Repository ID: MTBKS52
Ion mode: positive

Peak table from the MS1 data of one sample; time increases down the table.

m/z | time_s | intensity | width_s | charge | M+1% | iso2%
600.109 | 232 | 3.0e1 | 4 | 1 | 48 | -
1146.310 | 232 | 2.8e1 | 2 | - | - | -
592.114 | 233 | 3.0e1 | 2 | - | - | -
548.150 | 233 | 2.7e1 | 2 | - | - | -
1199.237 | 233 | 2.1e1 | 4 | - | - | -
587.149 | 233 | 1.9e1 | 2 | - | - | -
341.148 | 233 | 1.5e1 | 6 | - | - | -
130.018 | 233 | 1.1e1 | 3 | - | - | -
112.963 | 233 | 9.1e0 | 4 | - | - | -
463.190 | 234 | 1.0e1 | 3 | - | - | -
627.159 | 235 | 3.4e1 | 4 | - | - | -
545.052 | 235 | 2.6e1 | 4 | - | - | -
227.174 | 235 | 1.4e1 | 2 | - | - | -
100.512 | 235 | 9.1e0 | 4 | - | - | -
447.090 | 235 | 3.0e1 | 4 | - | - | -
635.139 | 236 | 2.5e1 | 4 | - | - | -
625.143 | 236 | 1.6e1 | 4 | - | - | -
787.220 | 237 | 3.0e1 | 4 | - | - | -
757.212 | 237 | 3.2e1 | 3 | - | - | -
112.019 | 237 | 1.5e1 | 10 | - | - | -
145.934 | 238 | 1.8e1 | 3 | - | - | -
110.022 | 238 | 1.5e1 | 4 | - | - | -
337.063 | 239 | 3.8e1 | 6 | - | - | -
169.986 | 240 | 1.2e1 | 10 | - | - | -
583.165 | 240 | 1.0e1 | 4 | - | - | -
128.956 | 240 | 4.1e1 | 16 | - | - | -
100.509 | 240 | 8.6e0 | 6 | - | - | -
111.021 | 241 | 3.4e1 | 7 | - | - | -
191.149 | 242 | 2.3e1 | 3 | - | - | -
112.960 | 242 | 8.4e0 | 5 | - | - | -
618.082 | 243 | 2.5e1 | 3 | - | - | -
114.971 | 243 | 1.3e1 | 11 | - | - | -
102.013 | 243 | 1.0e1 | 5 | - | - | -
182.989 | 243 | 9.1e0 | 3 | - | - | -
664.074 | 244 | 2.0e1 | 4 | - | - | -
158.005 | 244 | 2.7e1 | 7 | - | - | -
436.016 | 245 | 2.8e1 | 4 | - | - | -
481.989 | 245 | 2.4e1 | 4 | - | - | -
293.073 | 246 | 3.7e1 | 3 | - | - | -
787.243 | 246 | 3.4e1 | 3 | 1 | 44 | -
139.990 | 246 | 8.8e0 | 4 | - | - | -
465.110 | 247 | 1.6e1 | 3 | - | - | -
151.045 | 247 | 3.5e1 | 3 | - | - | -
186.964 | 248 | 2.9e1 | 10 | - | - | -
112.964 | 248 | 1.1e1 | 5 | - | - | -
154.989 | 248 | 1.1e1 | 6 | - | - | -
619.075 | 249 | 4.3e1 | 2 | - | - | -
587.145 | 249 | 4.3e1 | 4 | - | - | -
310.039 | 249 | 2.4e1 | 4 | - | - | -
604.116 | 249 | 1.0e1 | 4 | - | - | -
1182.232 | 250 | 3.5e1 | 3 | - | - | -
591.614 | 250 | 2.2e1 | 3 | - | - | -
169.976 | 250 | 1.0e1 | 4 | - | - | -
141.962 | 250 | 3.1e1 | 4 | - | - | -
665.086 | 250 | 2.6e1 | 3 | - | - | -
659.089 | 250 | 1.4e1 | 4 | - | - | -
311.044 | 250 | 9.1e0 | 4 | - | - | -
620.066 | 251 | 1.2e1 | 4 | - | - | -
303.152 | 251 | 1.0e1 | 3 | - | - | -
181.054 | 251 | 3.3e1 | 3 | - | - | -
111.987 | 252 | 1.5e1 | 22 | - | - | -
114.976 | 252 | 1.3e1 | 5 | - | - | -
112.959 | 253 | 1.0e1 | 5 | - | - | -
613.175 | 253 | 8.3e0 | 7 | - | - | -
611.176 | 253 | 4.9e1 | 10 | - | - | -
597.186 | 253 | 3.4e1 | 3 | - | - | -
158.005 | 254 | 2.1e1 | 5 | - | - | -
110.024 | 254 | 1.2e1 | 5 | - | - | -
610.266 | 255 | 2.5e1 | 4 | - | - | -
481.146 | 255 | 9.1e0 | 5 | - | - | -
141.965 | 255 | 3.3e1 | 11 | - | - | -
449.114 | 256 | 3.8e1 | 4 | - | - | -
529.053 | 257 | 2.7e1 | 3 | - | - | -
619.134 | 257 | 2.3e1 | 3 | - | - | -
651.078 | 257 | 3.1e1 | 5 | - | - | -
648.595 | 257 | 1.3e1 | 4 | - | - | -
945.659 | 258 | 1.4e1 | 3 | - | - | -
102.017 | 258 | 1.2e1 | 8 | - | - | -
154.991 | 259 | 9.4e0 | 4 | - | - | -
610.276 | 260 | 1.0e1 | 4 | - | - | -
112.019 | 260 | 1.7e1 | 5 | - | - | -
579.185 | 261 | 1.3e1 | 3 | - | - | -
611.161 | 261 | 2.6e1 | 12 | - | - | -
339.077 | 262 | 1.9e1 | 4 | - | - | -
145.938 | 262 | 1.0e1 | 5 | - | - | -
536.237 | 263 | 2.6e1 | 4 | - | - | -
105.037 | 263 | 2.2e1 | 2 | - | - | -
593.153 | 263 | 1.7e1 | 8 | - | - | -
147.054 | 263 | 1.5e1 | 5 | - | - | -
180.077 | 263 | 9.1e0 | 2 | - | - | -
811.120 | 263 | 4.7e1 | 5 | - | - | -
810.110 | 263 | 4.1e1 | 4 | - | - | -
128.956 | 263 | 3.9e1 | 17 | - | - | -
762.032 | 263 | 1.0e1 | 3 | - | - | -
755.199 | 264 | 2.1e1 | 4 | - | - | -
791.242 | 264 | 2.9e1 | 3 | - | - | -
801.203 | 265 | 4.2e1 | 3 | - | - | -
1302.289 | 265 | 3.3e1 | 5 | - | - | -
421.071 | 265 | 1.9e1 | 3 | - | - | -
652.118 | 265 | 1.3e1 | 3 | - | - | -
156.968 | 265 | 9.1e0 | 5 | - | - | -
840.129 | 265 | 4.4e1 | 3 | - | - | -
1302.269 | 265 | 3.9e1 | 3 | - | - | -
786.207 | 265 | 2.7e1 | 3 | - | - | -
1464.301 | 265 | 2.4e1 | 2 | - | - | -
809.201 | 265 | 2.2e1 | 3 | - | - | -
651.638 | 265 | 2.2e1 | 3 | - | - | -
1304.292 | 265 | 1.9e1 | 2 | - | - | -
422.076 | 265 | 9.6e0 | 3 | - | - | -
141.961 | 266 | 3.0e1 | 10 | - | - | -
177.058 | 266 | 1.9e1 | 5 | - | - | -
844.157 | 266 | 9.1e0 | 4 | - | - | -
249.111 | 268 | 1.5e1 | 2 | - | - | -
115.970 | 268 | 1.1e1 | 5 | - | - | -
128.953 | 269 | 4.4e1 | 4 | - | - | -
496.231 | 269 | 2.2e1 | 3 | - | - | -
736.752 | 269 | 1.5e1 | 2 | - | - | -
154.991 | 270 | 1.5e1 | 4 | - | - | -
112.960 | 270 | 1.1e1 | 4 | - | - | -
143.964 | 270 | 9.1e0 | 6 | - | - | -
801.236 | 270 | 4.1e1 | 3 | - | - | -
536.223 | 270 | 1.9e1 | 3 | - | - | -
145.933 | 270 | 1.5e1 | 11 | - | - | -
771.217 | 271 | 2.0e1 | 4 | - | - | -
100.509 | 271 | 1.4e1 | 7 | - | - | -
737.425 | 271 | 1.2e1 | 4 | - | - | -
115.967 | 271 | 1.2e1 | 12 | - | - | -
114.973 | 272 | 1.2e1 | 8 | - | - | -
156.972 | 272 | 1.2e1 | 7 | - | - | -
682.138 | 272 | 1.0e1 | 4 | - | - | -
117.941 | 272 | 9.1e0 | 5 | - | - | -
626.193 | 272 | 2.9e1 | 4 | - | - | -
111.987 | 273 | 1.9e1 | 8 | - | - | -
112.020 | 273 | 1.4e1 | 7 | - | - | -
169.985 | 274 | 1.1e1 | 5 | - | - | -
130.014 | 275 | 1.1e1 | 4 | - | - | -
110.021 | 276 | 1.3e1 | 8 | - | - | -
581.157 | 277 | 2.1e1 | 3 | - | - | -
117.937 | 277 | 8.3e0 | 10 | - | - | -
347.173 | 277 | 3.5e1 | 3 | - | - | -
154.994 | 278 | 1.3e1 | 9 | - | - | -
169.980 | 278 | 1.0e1 | 3 | - | - | -
340.087 | 278 | 4.1e1 | 3 | - | - | -
137.063 | 279 | 2.2e1 | 4 | - | - | -
369.129 | 279 | 1.7e1 | 4 | - | - | -
342.143 | 279 | 1.5e1 | 4 | - | - | -
193.093 | 279 | 1.4e1 | 3 | - | - | -
543.189 | 279 | 2.6e1 | 4 | - | - | -
115.970 | 279 | 1.5e1 | 3 | - | - | -
577.163 | 280 | 2.2e1 | 8 | - | - | -
609.188 | 281 | 3.1e1 | 4 | - | - | -
186.961 | 281 | 3.9e1 | 28 | - | - | -
360.171 | 281 | 3.3e1 | 3 | - | - | -
788.211 | 281 | 2.9e1 | 3 | 1 | 62 | -
111.984 | 283 | 1.6e1 | 4 | - | - | -
557.186 | 284 | 1.1e1 | 3 | - | - | -
656.207 | 285 | 1.2e1 | 5 | - | - | -
158.008 | 285 | 2.9e1 | 17 | - | - | -
595.173 | 286 | 3.7e1 | 7 | - | - | -
159.970 | 286 | 1.2e1 | 11 | - | - | -
344.268 | 286 | 1.5e1 | 3 | - | - | -
110.020 | 287 | 1.2e1 | 10 | - | - | -
112.018 | 289 | 2.2e1 | 6 | - | - | -
102.016 | 289 | 1.9e1 | 4 | - | - | -
114.975 | 289 | 1.3e1 | 6 | - | - | -
165.058 | 290 | 1.5e1 | 4 | - | - | -
856.159 | 291 | 3.5e1 | 3 | 1 | 69 | -
428.075 | 291 | 2.8e1 | 2 | - | - | -
429.073 | 291 | 1.9e1 | 3 | - | - | -
463.120 | 291 | 1.5e1 | 5 | - | - | -
1625.375 | 291 | 3.1e1 | 3 | - | - | -
679.106 | 291 | 2.6e1 | 4 | - | - | -
815.210 | 291 | 2.3e1 | 2 | - | - | -
800.751 | 291 | 1.1e1 | 4 | - | - | -
143.960 | 291 | 9.1e0 | 4 | - | - | -
795.140 | 292 | 2.3e1 | 3 | - | - | -
783.181 | 292 | 1.4e1 | 2 | - | - | -
195.068 | 292 | 1.1e1 | 3 | - | - | -
793.211 | 292 | 3.4e1 | 5 | - | - | -
1565.361 | 292 | 1.4e1 | 3 | - | - | -
169.983 | 294 | 2.0e1 | 10 | - | - | -
509.136 | 294 | 3.7e1 | 3 | - | - | -
578.172 | 295 | 1.2e1 | 3 | - | - | -
100.510 | 295 | 1.2e1 | 5 | - | - | -
207.074 | 296 | 2.7e1 | 3 | - | - | -
112.020 | 297 | 1.2e1 | 4 | - | - | -
567.179 | 297 | 2.2e1 | 3 | - | - | -
331.164 | 298 | 8.2e0 | 3 | - | - | -
186.965 | 298 | 3.1e1 | 7 | - | - | -
581.157 | 298 | 2.0e1 | 2 | - | - | -
110.021 | 299 | 1.9e1 | 21 | - | - | -
158.006 | 300 | 2.7e1 | 11 | - | - | -
156.977 | 301 | 1.3e1 | 7 | - | - | -
701.190 | 302 | 1.0e1 | 4 | - | - | -
331.085 | 302 | 1.8e1 | 5 | - | - | -
642.199 | 303 | 1.4e1 | 6 | - | - | -
655.196 | 303 | 3.5e1 | 3 | - | - | -
595.173 | 304 | 2.5e1 | 3 | - | - | -
112.018 | 304 | 2.1e1 | 14 | - | - | -
610.199 | 304 | 1.7e1 | 4 | - | - | -
